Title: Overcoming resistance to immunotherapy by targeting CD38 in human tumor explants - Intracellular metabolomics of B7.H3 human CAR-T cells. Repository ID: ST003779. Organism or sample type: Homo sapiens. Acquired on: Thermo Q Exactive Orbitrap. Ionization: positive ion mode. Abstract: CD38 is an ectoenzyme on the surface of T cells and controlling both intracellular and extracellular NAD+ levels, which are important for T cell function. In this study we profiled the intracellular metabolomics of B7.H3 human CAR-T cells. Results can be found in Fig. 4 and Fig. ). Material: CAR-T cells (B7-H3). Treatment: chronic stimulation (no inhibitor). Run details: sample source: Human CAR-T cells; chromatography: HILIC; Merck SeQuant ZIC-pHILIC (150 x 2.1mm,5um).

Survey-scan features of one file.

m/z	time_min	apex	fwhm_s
128.084	3.72	4.4e5	7
235.069	3.74	1.9e6	17
126.055	3.74	1.7e6	48
152.071	3.74	1.4e6	15
118.123	3.74	1.1e6	17
177.066	3.74	9.0e5	16
278.075	3.74	3.6e5	40
116.071	3.74	2.8e5	31
134.060	3.74	2.8e5	14
245.027	3.74	2.8e5	17
235.008	3.76	4.4e5	12
198.088	3.76	3.2e5	24
111.092	3.78	8.4e5	6
269.046	3.78	3.2e5	8
155.054	3.78	2.5e5	17
153.066	3.80	2.3e6	22
168.066	3.80	1.8e6	16
150.055	3.80	8.2e5	13
210.087	3.80	7.3e5	65
271.075	3.80	6.6e5	23
140.107	3.80	6.0e5	15
287.124	3.80	5.2e5	45
169.109	3.80	3.5e5	14
363.130	3.80	2.9e5	52
180.077	3.82	6.3e5	14
113.023	3.82	3.8e5	13
115.039	3.82	2.4e5	20
229.091	3.82	2.3e5	16
75.055	3.84	7.4e5	10
157.072	3.84	2.3e5	14
237.048	3.86	1.7e6	15
318.099	3.86	4.8e5	9
359.109	3.88	3.5e5	29
318.129	3.88	2.7e5	17
197.056	3.90	2.3e6	16
196.064	3.90	1.2e6	23
132.066	3.90	5.1e5	41
313.151	3.90	3.8e5	23
246.061	3.90	3.0e5	22
297.054	3.90	2.9e5	20
253.022	3.90	2.5e5	19
127.050	3.92	1.6e6	15
343.064	3.92	1.3e6	17
85.076	3.92	8.3e5	5
272.124	3.92	7.5e5	28
272.077	3.92	7.4e5	19
312.119	3.92	4.0e5	48
338.108	3.92	2.8e5	41
257.095	3.92	2.6e5	10
310.113	3.94	2.0e6	15
180.078	3.94	1.9e6	7
200.092	3.94	6.4e5	20
394.146	3.94	6.0e5	15
271.092	3.94	5.7e5	25
375.143	3.94	3.3e5	15
187.080	3.94	3.2e5	15
171.040	3.94	2.9e5	23
131.082	3.94	2.5e5	23
174.076	3.96	1.5e6	22
175.083	3.96	1.1e6	12
228.087	3.96	2.8e5	17
232.119	3.96	2.4e5	15
155.093	3.96	2.4e5	29
115.050	3.97	2.5e5	8
243.061	3.99	7.9e5	27
103.050	3.99	3.4e5	13
311.116	3.99	2.7e5	15
365.096	3.99	2.6e5	20
227.122	3.99	2.6e5	31
217.082	4.01	2.0e6	17
343.114	4.01	1.8e6	32
166.050	4.01	5.2e5	22
392.288	4.01	2.4e5	51
112.039	4.03	9.5e5	7
280.062	4.05	1.8e6	30
216.106	4.05	9.5e5	19
154.050	4.05	8.1e5	21
114.055	4.05	6.3e5	27
187.108	4.05	4.3e5	23
178.050	4.05	2.9e5	43
228.098	4.05	2.9e5	23
251.064	4.07	4.0e5	31
351.130	4.09	2.5e5	31
301.041	4.11	1.0e6	37
295.033	4.11	6.8e5	25
254.063	4.11	6.3e5	15
260.077	4.11	4.9e5	29
212.056	4.11	4.4e5	23
88.039	4.11	3.8e5	37
226.119	4.13	2.3e6	32
444.142	4.13	2.1e6	23
206.083	4.13	2.1e6	34
180.097	4.13	1.6e6	30
319.114	4.13	9.5e5	16
180.150	4.13	8.6e5	28
72.044	4.13	7.3e5	12
180.116	4.13	4.3e5	15
391.174	4.13	4.2e5	29
342.130	4.13	2.7e5	116
140.107	4.15	9.8e5	16
241.082	4.15	6.7e5	38
443.146	4.15	5.9e5	22
180.071	4.15	3.8e5	24
285.063	4.15	3.0e5	28
367.152	4.17	1.1e6	24
180.061	4.17	6.4e5	12
184.072	4.17	2.9e5	35
419.147	4.17	2.7e5	16
320.098	4.17	2.6e5	45
72.044	4.19	6.9e5	6
257.088	4.19	5.8e5	5
366.156	4.19	3.4e5	18
190.051	4.19	2.3e5	27
181.084	4.21	1.7e6	34
367.139	4.21	1.6e6	13
445.126	4.21	1.5e6	14
283.064	4.21	1.2e6	24
259.081	4.21	1.1e6	34
151.087	4.21	8.1e5	54
217.104	4.21	6.1e5	17
258.074	4.21	6.0e5	30
467.108	4.21	5.3e5	12
275.087	4.21	5.1e5	20
133.076	4.21	2.7e5	31
147.088	4.23	6.7e5	16
548.200	4.23	6.0e5	10
385.150	4.23	5.8e5	9
336.109	4.23	5.5e5	43
271.113	4.23	5.5e5	20
205.087	4.23	5.4e5	32
327.119	4.23	5.3e5	18
341.098	4.23	5.1e5	23
444.129	4.23	4.3e5	10
473.112	4.23	3.9e5	12
224.094	4.23	3.9e5	15
550.088	4.23	3.1e5	9
317.015	4.23	2.6e5	16
498.106	4.23	2.3e5	8
137.082	4.24	1.5e6	5
115.087	4.24	6.9e5	5
155.093	4.24	5.6e5	3
87.055	4.24	5.0e5	13
75.055	4.24	4.5e5	10
161.056	4.24	3.4e5	16
189.113	4.24	2.7e5	5
207.087	4.24	2.7e5	23
216.124	4.24	2.5e5	15
406.044	4.24	2.4e5	13
180.102	4.26	5.5e5	25
169.070	4.26	3.7e5	12
660.159	4.26	3.4e5	12
568.097	4.26	2.9e5	6
495.076	4.26	2.5e5	8
386.146	4.28	2.2e6	9
472.110	4.28	1.8e6	14
369.139	4.28	1.1e6	13
490.121	4.28	1.1e6	12
255.145	4.28	1.1e6	30
471.113	4.28	8.9e5	13
354.120	4.28	7.2e5	60
301.075	4.28	6.0e5	13
143.074	4.28	5.8e5	13
391.102	4.28	4.9e5	12
257.063	4.28	4.9e5	6
362.038	4.28	4.6e5	22
351.109	4.28	4.2e5	8
184.206	4.28	4.0e5	44
380.048	4.28	3.4e5	12
556.185	4.28	2.9e5	12
659.163	4.28	2.8e5	7
267.034	4.28	2.6e5	12
249.023	4.28	2.3e5	10
202.069	4.30	8.4e5	21
307.026	4.30	8.1e5	13
331.131	4.30	7.9e5	13
180.059	4.30	5.2e5	16
180.067	4.30	4.9e5	30
489.124	4.30	4.9e5	10
145.072	4.30	2.5e5	23
285.044	4.30	2.5e5	12
327.130	4.32	1.4e6	37
203.053	4.32	1.1e6	13
180.022	4.32	9.7e5	10
164.056	4.32	5.1e5	14
143.036	4.32	2.7e5	20
306.030	4.32	2.6e5	9
311.135	4.32	2.5e5	45
146.045	4.34	5.5e5	14
380.146	4.36	2.6e5	10
144.079	4.38	9.6e5	16
221.059	4.38	3.0e5	17
107.061	4.40	1.8e6	19
124.063	4.40	1.1e6	17
180.152	4.40	7.3e5	13
187.089	4.40	4.3e5	12
121.069	4.40	3.1e5	31
383.218	4.40	2.3e5	78
172.085	4.40	2.3e5	7
137.082	4.42	2.0e6	5
187.072	4.42	1.8e6	15
